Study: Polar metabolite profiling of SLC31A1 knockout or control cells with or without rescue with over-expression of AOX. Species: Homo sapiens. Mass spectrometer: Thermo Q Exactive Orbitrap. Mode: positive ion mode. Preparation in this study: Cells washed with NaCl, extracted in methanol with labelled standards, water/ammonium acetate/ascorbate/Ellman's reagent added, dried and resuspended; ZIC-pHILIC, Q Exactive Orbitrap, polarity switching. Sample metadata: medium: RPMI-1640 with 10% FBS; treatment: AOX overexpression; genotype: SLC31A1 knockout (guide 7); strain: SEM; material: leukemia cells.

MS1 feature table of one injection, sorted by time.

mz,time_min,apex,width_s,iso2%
507.099,11.34,1.6e5,21,-
369.054,11.34,1.3e5,23,-
706.224,11.34,1.2e5,21,-
645.130,11.34,1.1e5,15,-
617.820,11.34,1.0e5,41,-
174.999,11.34,9.4e4,23,-
377.071,11.34,6.5e4,125,-
529.083,11.34,6.2e4,63,-
521.114,11.34,6.0e4,81,-
434.092,11.34,5.5e4,95,-
171.029,11.34,5.4e4,29,-
422.092,11.34,5.1e4,69,-
556.149,11.34,4.8e4,81,-
465.086,11.34,4.0e4,90,-
287.040,11.34,3.2e4,32,-
431.094,11.34,3.1e4,18,-
136.113,11.34,2.8e4,11,-
247.046,11.37,1.1e5,17,-
617.695,11.37,7.3e4,8,-
506.079,11.37,6.2e4,11,-
301.067,11.37,5.5e4,15,-
225.073,11.37,5.0e4,34,-
706.653,11.37,4.8e4,8,-
190.035,11.37,4.7e4,38,-
282.083,11.37,4.6e4,15,-
384.113,11.37,4.0e4,28,-
241.068,11.37,3.5e4,11,-
195.089,11.37,3.0e4,24,-
352.124,11.37,2.8e4,12,-
319.077,11.40,2.7e5,21,-
247.057,11.40,2.2e5,17,-
484.278,11.40,7.5e4,14,-
123.079,11.40,6.2e4,37,-
84.064,11.40,2.8e4,26,-
443.052,11.42,3.6e5,12,-
213.036,11.42,1.7e5,14,-
165.052,11.42,1.6e5,15,-
182.078,11.42,1.5e5,20,-
328.088,11.42,1.2e5,18,-
165.068,11.42,1.2e5,15,-
